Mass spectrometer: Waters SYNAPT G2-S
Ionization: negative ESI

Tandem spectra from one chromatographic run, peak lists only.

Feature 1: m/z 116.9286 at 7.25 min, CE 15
<pre>
99.926 <100%>
83.933 <16%>
100.043 <13%>
116.925 <12%>
100.085 <8%>
</pre>

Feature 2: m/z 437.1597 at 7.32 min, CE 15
<pre>
369.174 <100%>
370.177 <38%>
161.940 <24%>
195.139 <21%>
263.165 <19%>
369.227 <18%>
370.169 <15%>
350.737 <14%>
96.962 <14%>
394.088 <12%>
410.719 <12%>
418.223 <12%>
132.922 <11%>
113.022 <11%>
381.185 <11%>
85.027 <10%>
263.816 <10%>
331.229 <10%>
350.135 <10%>
122.069 <10%>
265.175 <10%>
371.191 <10%>
401.203 <10%>
197.192 <9%>
85.031 <9%>
195.135 <9%>
309.203 <9%>
252.044 <8%>
375.219 <8%>
437.158 <8%>
196.143 <8%>
216.983 <8%>
131.036 <7%>
162.067 <7%>
189.130 <7%>
318.246 <7%>
</pre>

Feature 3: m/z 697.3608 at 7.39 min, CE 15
<pre>
274.887 <100%>
116.927 <81%>
584.250 <77%>
85.031 <75%>
251.881 <75%>
225.186 <71%>
367.125 <67%>
131.034 <65%>
522.265 <65%>
663.446 <65%>
697.371 <62%>
455.176 <60%>
448.084 <58%>
142.944 <52%>
226.190 <46%>
491.357 <46%>
630.184 <46%>
354.925 <44%>
227.934 <42%>
475.052 <42%>
499.328 <42%>
269.083 <40%>
327.225 <40%>
537.097 <40%>
562.789 <38%>
697.351 <38%>
143.034 <35%>
364.987 <35%>
518.904 <35%>
97.027 <33%>
171.946 <33%>
427.773 <33%>
458.128 <33%>
588.882 <33%>
591.371 <33%>
291.179 <31%>
</pre>

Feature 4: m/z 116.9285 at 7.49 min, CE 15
<pre>
99.925 <100%>
116.930 <26%>
113.066 <23%>
57.072 <18%>
81.096 <18%>
</pre>

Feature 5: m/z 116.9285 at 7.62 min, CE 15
<pre>
99.925 <100%>
116.929 <59%>
101.922 <12%>
</pre>

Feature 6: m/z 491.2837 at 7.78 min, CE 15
<pre>
357.094 <100%>
289.104 <75%>
245.115 <54%>
289.112 <41%>
271.171 <33%>
275.196 <30%>
116.930 <26%>
191.148 <24%>
137.008 <23%>
372.219 <21%>
104.949 <21%>
336.656 <20%>
256.220 <19%>
380.289 <19%>
403.114 <19%>
141.974 <19%>
290.106 <18%>
361.181 <18%>
261.061 <17%>
377.231 <17%>
117.058 <15%>
297.832 <15%>
448.257 <15%>
235.174 <14%>
381.191 <13%>
359.207 <13%>
131.034 <12%>
231.137 <12%>
448.010 <12%>
426.141 <11%>
460.389 <11%>
262.123 <11%>
246.119 <10%>
425.252 <10%>
445.981 <10%>
446.065 <10%>
</pre>

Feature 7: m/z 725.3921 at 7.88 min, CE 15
<pre>
725.392 <100%>
367.124 <28%>
163.061 <15%>
253.214 <11%>
125.026 <7%>
101.025 <6%>
368.127 <5%>
666.502 <5%>
85.029 <5%>
131.036 <4%>
389.440 <4%>
435.110 <4%>
86.002 <4%>
394.400 <4%>
93.915 <3%>
465.070 <3%>
619.885 <3%>
120.038 <3%>
254.219 <3%>
162.087 <3%>
613.312 <3%>
116.930 <3%>
103.041 <3%>
369.284 <3%>
247.169 <3%>
468.726 <3%>
572.098 <2%>
713.392 <2%>
405.891 <2%>
172.051 <2%>
457.487 <2%>
132.037 <2%>
177.800 <2%>
496.088 <2%>
137.908 <2%>
221.072 <2%>
</pre>

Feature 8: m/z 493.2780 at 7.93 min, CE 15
<pre>
447.086 <100%>
156.957 <92%>
407.836 <84%>
312.140 <79%>
113.025 <76%>
363.836 <68%>
355.800 <63%>
478.323 <63%>
331.259 <58%>
245.860 <55%>
287.808 <55%>
168.881 <52%>
341.052 <50%>
477.311 <47%>
314.753 <42%>
183.013 <39%>
325.183 <39%>
428.262 <39%>
</pre>

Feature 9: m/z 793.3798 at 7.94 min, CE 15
<pre>
793.379 <100%>
375.173 <98%>
583.316 <91%>
747.372 <89%>
174.865 <76%>
700.913 <76%>
666.485 <64%>
210.084 <53%>
749.528 <49%>
517.247 <47%>
497.718 <42%>
546.250 <42%>
440.263 <40%>
496.814 <40%>
175.025 <36%>
606.609 <36%>
750.751 <33%>
271.231 <31%>
436.832 <31%>
</pre>

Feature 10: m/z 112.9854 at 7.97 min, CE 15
<pre>
99.929 <100%>
99.925 <95%>
97.932 <50%>
100.126 <31%>
</pre>

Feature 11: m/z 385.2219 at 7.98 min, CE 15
<pre>
177.160 <100%>
211.169 <83%>
150.904 <56%>
112.987 <47%>
313.243 <41%>
211.175 <41%>
322.023 <38%>
163.114 <36%>
273.788 <35%>
313.047 <35%>
371.033 <35%>
303.156 <32%>
271.045 <25%>
296.785 <25%>
112.984 <23%>
342.995 <22%>
355.175 <22%>
</pre>

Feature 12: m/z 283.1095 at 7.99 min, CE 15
<pre>
267.082 <100%>
283.109 <75%>
267.197 <42%>
172.865 <32%>
268.080 <24%>
189.089 <22%>
269.083 <21%>
174.863 <20%>
115.921 <18%>
132.904 <18%>
251.047 <17%>
205.163 <16%>
211.078 <15%>
269.093 <14%>
149.907 <13%>
157.068 <13%>
265.179 <13%>
</pre>

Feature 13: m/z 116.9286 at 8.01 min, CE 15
<pre>
99.926 <100%>
63.954 <23%>
100.926 <22%>
97.033 <15%>
101.932 <7%>
101.922 <5%>
</pre>

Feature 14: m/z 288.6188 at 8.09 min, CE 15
<pre>
83.099 <100%>
96.962 <69%>
212.048 <65%>
136.984 <59%>
130.906 <43%>
189.131 <43%>
241.105 <42%>
148.912 <34%>
226.887 <31%>
87.990 <29%>
74.941 <28%>
246.045 <28%>
208.973 <27%>
227.959 <27%>
191.106 <25%>
223.105 <25%>
80.080 <23%>
138.920 <20%>
251.149 <20%>
124.014 <18%>
196.945 <17%>
</pre>

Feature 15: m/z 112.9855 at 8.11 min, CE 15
<pre>
97.931 <100%>
79.281 <76%>
99.927 <43%>
86.887 <21%>
</pre>

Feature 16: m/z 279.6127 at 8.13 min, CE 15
<pre>
237.184 <100%>
96.960 <84%>
180.877 <70%>
239.201 <63%>
212.002 <56%>
118.967 <51%>
237.207 <49%>
153.128 <44%>
216.836 <44%>
157.029 <42%>
147.891 <40%>
84.939 <37%>
108.987 <36%>
145.910 <35%>
</pre>

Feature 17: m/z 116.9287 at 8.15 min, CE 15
<pre>
99.926 <100%>
100.925 <29%>
78.010 <25%>
116.929 <21%>
87.918 <16%>
73.027 <15%>
75.031 <14%>
54.040 <12%>
96.932 <10%>
106.126 <10%>
100.122 <9%>
</pre>

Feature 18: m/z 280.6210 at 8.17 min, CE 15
<pre>
251.047 <100%>
194.128 <93%>
268.086 <88%>
187.962 <70%>
215.826 <53%>
267.079 <51%>
204.973 <49%>
238.838 <47%>
219.177 <40%>
131.133 <35%>
</pre>

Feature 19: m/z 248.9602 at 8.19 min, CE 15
<pre>
50.564 <100%>
234.938 <73%>
</pre>

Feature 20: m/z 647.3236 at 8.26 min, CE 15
<pre>
332.822 <100%>
388.238 <79%>
376.839 <64%>
112.983 <57%>
386.763 <52%>
116.930 <50%>
462.274 <48%>
428.875 <43%>
442.762 <39%>
266.158 <38%>
404.833 <38%>
556.823 <38%>
186.926 <34%>
363.790 <34%>
527.015 <34%>
253.214 <32%>
564.239 <30%>
601.079 <30%>
274.887 <29%>
248.959 <27%>
</pre>

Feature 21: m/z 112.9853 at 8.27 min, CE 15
<pre>
99.926 <100%>
97.934 <34%>
</pre>

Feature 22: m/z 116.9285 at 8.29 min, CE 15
<pre>
99.926 <100%>
116.929 <85%>
89.945 <51%>
65.008 <40%>
79.956 <30%>
98.858 <25%>
100.058 <19%>
101.924 <17%>
</pre>

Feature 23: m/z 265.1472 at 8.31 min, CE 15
<pre>
265.145 <100%>
96.960 <60%>
183.142 <27%>
96.945 <21%>
180.005 <21%>
230.843 <21%>
97.916 <18%>
193.054 <17%>
</pre>

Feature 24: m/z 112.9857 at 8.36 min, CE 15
<pre>
99.926 <100%>
88.543 <34%>
55.214 <25%>
</pre>

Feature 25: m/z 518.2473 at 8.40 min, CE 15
<pre>
449.255 <100%>
450.265 <56%>
180.972 <38%>
241.217 <33%>
179.890 <28%>
392.744 <24%>
182.888 <23%>
328.274 <22%>
473.274 <21%>
232.834 <20%>
264.250 <19%>
152.973 <18%>
290.751 <18%>
335.200 <17%>
308.113 <17%>
476.118 <17%>
98.938 <14%>
119.906 <14%>
310.797 <14%>
395.086 <14%>
475.446 <14%>
</pre>

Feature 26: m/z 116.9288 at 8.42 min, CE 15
<pre>
99.926 <100%>
55.062 <40%>
78.072 <29%>
83.960 <25%>
66.912 <23%>
54.920 <18%>
100.928 <18%>
71.012 <16%>
</pre>

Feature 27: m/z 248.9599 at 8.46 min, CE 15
<pre>
119.010 <100%>
159.893 <77%>
</pre>

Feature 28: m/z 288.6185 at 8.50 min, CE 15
<pre>
127.919 <100%>
106.981 <69%>
85.918 <43%>
255.082 <40%>
</pre>

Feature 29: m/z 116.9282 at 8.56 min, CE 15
<pre>
116.930 <100%>
99.927 <92%>
107.108 <35%>
87.039 <19%>
101.924 <14%>
100.926 <12%>
</pre>

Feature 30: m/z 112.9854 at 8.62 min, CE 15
<pre>
55.954 <100%>
99.926 <84%>
66.043 <71%>
97.929 <71%>
</pre>

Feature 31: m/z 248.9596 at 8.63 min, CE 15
<pre>
212.040 <100%>
189.047 <68%>
149.057 <56%>
142.891 <51%>
126.132 <39%>
149.998 <39%>
205.162 <37%>
</pre>

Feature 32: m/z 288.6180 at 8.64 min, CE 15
<pre>
96.956 <100%>
177.028 <100%>
212.043 <71%>
</pre>

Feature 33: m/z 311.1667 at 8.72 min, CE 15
<pre>
183.011 <100%>
311.165 <57%>
184.016 <19%>
297.238 <17%>
100.935 <14%>
184.010 <13%>
213.085 <13%>
278.104 <12%>
212.794 <11%>
248.207 <11%>
269.137 <11%>
196.906 <11%>
116.929 <10%>
184.021 <9%>
204.861 <9%>
128.961 <8%>
79.958 <8%>
240.072 <8%>
134.902 <7%>
245.168 <7%>
119.049 <6%>
159.891 <6%>
</pre>

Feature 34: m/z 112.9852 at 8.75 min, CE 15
<pre>
99.925 <100%>
85.991 <24%>
50.036 <17%>
64.935 <14%>
</pre>

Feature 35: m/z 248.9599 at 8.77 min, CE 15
<pre>
184.003 <100%>
144.904 <62%>
147.023 <60%>
160.894 <60%>
177.897 <35%>
121.030 <32%>
</pre>

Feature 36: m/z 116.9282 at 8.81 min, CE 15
<pre>
99.926 <100%>
116.928 <97%>
65.072 <20%>
67.010 <19%>
77.001 <16%>
73.973 <13%>
69.938 <9%>
</pre>

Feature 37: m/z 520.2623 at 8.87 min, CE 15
<pre>
182.982 <100%>
433.235 <97%>
254.902 <74%>
325.878 <74%>
462.701 <74%>
434.237 <68%>
475.145 <62%>
196.948 <59%>
261.818 <59%>
265.146 <59%>
129.032 <56%>
329.125 <53%>
285.836 <50%>
55.052 <44%>
152.995 <44%>
345.034 <44%>
457.252 <44%>
505.354 <44%>
272.972 <41%>
</pre>

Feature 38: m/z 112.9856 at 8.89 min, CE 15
<pre>
99.925 <100%>
94.957 <16%>
99.919 <16%>
55.085 <16%>
58.943 <15%>
110.870 <15%>
54.973 <14%>
96.894 <14%>
66.064 <12%>
</pre>

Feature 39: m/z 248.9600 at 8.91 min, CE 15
<pre>
159.893 <100%>
114.936 <71%>
207.170 <58%>
163.075 <52%>
165.017 <48%>
</pre>

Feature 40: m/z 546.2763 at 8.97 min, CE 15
<pre>
281.247 <100%>
146.937 <44%>
206.896 <34%>
200.012 <27%>
99.927 <22%>
298.789 <21%>
488.109 <21%>
190.927 <21%>
103.128 <18%>
192.926 <18%>
303.870 <18%>
411.688 <18%>
196.036 <18%>
462.691 <17%>
209.779 <16%>
385.091 <16%>
376.259 <15%>
118.894 <14%>
260.913 <14%>
374.680 <14%>
</pre>
